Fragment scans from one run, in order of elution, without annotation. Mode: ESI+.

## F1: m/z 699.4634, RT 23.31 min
699.4647; 100
697.5222; 9
697.4416; 1
665.9529; 3
665.4504; 3
562.4533; 5
561.4481; 10
309.2784; 2
226.9517; 3
90.9766; 3

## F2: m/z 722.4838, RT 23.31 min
722.4843; 100
720.9713; 2
720.4725; 3
689.9551; 2
657.4854; 5
656.9470; 2
656.4825; 15
655.4385; 2
370.2328; 8
120.0028; 2

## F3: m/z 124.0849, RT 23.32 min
124.0869; 100
122.0962; 45
121.9654; 2
121.0885; 2
106.0648; 4
83.0600; 5
79.0539; 3
77.0382; 2
64.9269; 8
62.9284; 7

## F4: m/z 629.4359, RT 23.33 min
563.4550; 7
562.4521; 36
561.4487; 100
90.9765; 15

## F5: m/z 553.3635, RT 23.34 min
553.3631; 100
551.3541; 2
312.2534; 2

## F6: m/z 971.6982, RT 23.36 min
971.6989; 100
771.5240; 1
689.4461; 1
226.9513; 1
90.9764; 1

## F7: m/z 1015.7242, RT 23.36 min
1015.7256; 100
815.5467; 1
805.4941; 1
734.4717; 1
733.4705; 1

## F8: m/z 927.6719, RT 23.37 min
927.6727; 100
645.4141; 1

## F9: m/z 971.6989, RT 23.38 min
971.6993; 100
771.5211; 1
689.4413; 1
226.9518; 1

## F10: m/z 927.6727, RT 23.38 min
927.6730; 100
727.4960; 1
645.4160; 1

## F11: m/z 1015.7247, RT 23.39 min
1015.7255; 100
815.5480; 1
805.4901; 1
734.4725; 1
733.4697; 1

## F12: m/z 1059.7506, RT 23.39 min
1059.7516; 100
860.5731; 1
859.5756; 2
849.5186; 1
778.4999; 1
777.4962; 2
577.3212; 1
227.1997; 1

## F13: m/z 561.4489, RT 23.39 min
561.4485; 100
559.9043; 3
559.3984; 4

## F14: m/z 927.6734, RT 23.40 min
927.6734; 100
645.4172; 1

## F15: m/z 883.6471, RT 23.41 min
883.6460; 100

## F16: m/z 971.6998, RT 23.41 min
971.6984; 100
771.5251; 1
689.4442; 1
430.9130; 1
362.9259; 1
226.9512; 3
158.9636; 1
90.9768; 2

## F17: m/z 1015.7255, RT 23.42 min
1015.7245; 100
816.5485; 1
815.5479; 1
805.4907; 1
734.4745; 1
733.4680; 1
226.9518; 1

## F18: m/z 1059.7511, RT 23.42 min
1059.7505; 100
860.5764; 1
859.5769; 2
849.5175; 1
778.4979; 1
777.4977; 3
90.9773; 1

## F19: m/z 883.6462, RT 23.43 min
883.6461; 100
612.4543; 1

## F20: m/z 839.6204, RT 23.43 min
839.6207; 100
430.9127; 1
362.9271; 2
229.1088; 1
226.9509; 2
158.9638; 1
90.9769; 3

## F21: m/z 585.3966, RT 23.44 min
585.3963; 100
227.2000; 1

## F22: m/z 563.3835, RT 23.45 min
563.3828; 100
561.4465; 10
561.3963; 5
226.9510; 4
90.9763; 1

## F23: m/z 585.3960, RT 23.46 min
585.3961; 100
227.2001; 1

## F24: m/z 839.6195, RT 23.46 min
839.6202; 100
226.9514; 1

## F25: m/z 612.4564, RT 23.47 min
612.4564; 100
610.4329; 1
371.2356; 2
370.2328; 11
326.2682; 1
120.0032; 1

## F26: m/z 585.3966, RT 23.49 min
585.3964; 100
326.2685; 1

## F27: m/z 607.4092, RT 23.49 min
607.4091; 100
605.4215; 1
309.2788; 1
227.2009; 1

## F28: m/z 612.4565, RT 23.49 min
612.4558; 100
610.9316; 1
610.4296; 1
371.2359; 2
370.2324; 11
344.2809; 1
326.2686; 3
120.0034; 2

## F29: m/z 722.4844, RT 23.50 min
722.4849; 100
720.9731; 1
309.2787; 1

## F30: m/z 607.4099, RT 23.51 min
607.4094; 100
605.4221; 1
227.1999; 1

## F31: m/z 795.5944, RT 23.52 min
795.5934; 100

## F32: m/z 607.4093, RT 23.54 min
607.4097; 100
605.4205; 1
309.2793; 1
227.2010; 1

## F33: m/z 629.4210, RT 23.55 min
629.4226; 100
561.4472; 1
309.2782; 1
227.2005; 1

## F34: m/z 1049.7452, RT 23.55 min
1049.7450; 100
1047.7310; 1
841.5241; 1
770.5064; 2
769.5060; 3

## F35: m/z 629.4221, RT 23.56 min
629.4222; 100
561.4483; 1
310.2831; 1
309.2789; 1
227.2005; 1

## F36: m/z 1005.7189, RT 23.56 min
1005.7182; 100
1003.7032; 1
725.4783; 1

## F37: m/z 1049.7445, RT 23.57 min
1049.7450; 100
1047.7341; 1
841.5226; 1
770.5096; 1
769.5035; 3

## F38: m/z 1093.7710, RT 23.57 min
1093.7716; 100
885.5515; 2
815.5383; 1
814.5336; 3
813.5309; 4

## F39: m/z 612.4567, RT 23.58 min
612.4568; 100
610.9362; 4
610.4332; 6
580.3918; 1
371.2379; 2
370.2327; 11
355.0694; 1
326.2710; 1
120.0030; 2

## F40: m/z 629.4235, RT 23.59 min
629.4228; 100
563.4540; 1
562.4523; 4
561.4478; 11
309.2787; 1
227.2010; 2
90.9766; 2

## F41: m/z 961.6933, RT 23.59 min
961.6942; 100
959.6780; 1
753.4785; 1
681.4509; 1

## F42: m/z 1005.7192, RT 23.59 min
1005.7202; 100
725.4807; 1

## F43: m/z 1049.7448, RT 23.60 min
1049.7454; 100
769.5031; 2

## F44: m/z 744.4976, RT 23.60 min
744.4986; 100
612.4600; 2
370.2336; 1
309.2792; 1
307.2651; 1

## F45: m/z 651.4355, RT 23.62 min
651.4357; 100
649.4473; 2
309.2777; 1
227.2009; 1

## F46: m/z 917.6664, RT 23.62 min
917.6672; 100

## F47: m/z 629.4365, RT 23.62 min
627.5137; 2
563.4526; 4
562.4515; 35
561.4485; 100
90.9765; 18

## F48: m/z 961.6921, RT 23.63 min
961.6938; 100

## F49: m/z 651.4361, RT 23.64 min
651.4362; 100
649.4479; 2
309.2805; 1
227.2009; 2

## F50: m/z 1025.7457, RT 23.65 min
1025.7454; 100
1023.7303; 13
727.4939; 1

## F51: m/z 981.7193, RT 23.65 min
981.7186; 100
979.7023; 18

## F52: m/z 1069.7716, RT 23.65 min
1069.7708; 100
1067.7556; 12
787.5165; 2
771.5237; 3

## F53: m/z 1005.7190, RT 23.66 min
1005.7191; 100
727.4933; 1
723.4619; 1

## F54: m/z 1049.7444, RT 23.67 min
1049.7444; 100
839.5092; 1
771.5203; 2
768.4924; 1
767.4907; 1

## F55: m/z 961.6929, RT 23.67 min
961.6937; 100

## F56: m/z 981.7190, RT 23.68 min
981.7187; 100
979.7039; 21

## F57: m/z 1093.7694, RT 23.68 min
1093.7701; 100
816.5495; 1
815.5474; 3
812.5226; 1
811.5162; 2

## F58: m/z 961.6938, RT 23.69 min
961.6927; 100

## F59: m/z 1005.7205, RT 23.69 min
1005.7184; 100
727.4966; 1
723.4658; 1

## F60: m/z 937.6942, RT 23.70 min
937.6927; 100
935.6766; 21

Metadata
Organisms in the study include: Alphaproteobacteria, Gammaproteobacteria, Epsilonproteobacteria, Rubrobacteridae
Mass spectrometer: maXis
Run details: extract: acetone extract of biomass; material: bacterial cells; method: C18 reversed phase, positive ESI, maXis QToF
Data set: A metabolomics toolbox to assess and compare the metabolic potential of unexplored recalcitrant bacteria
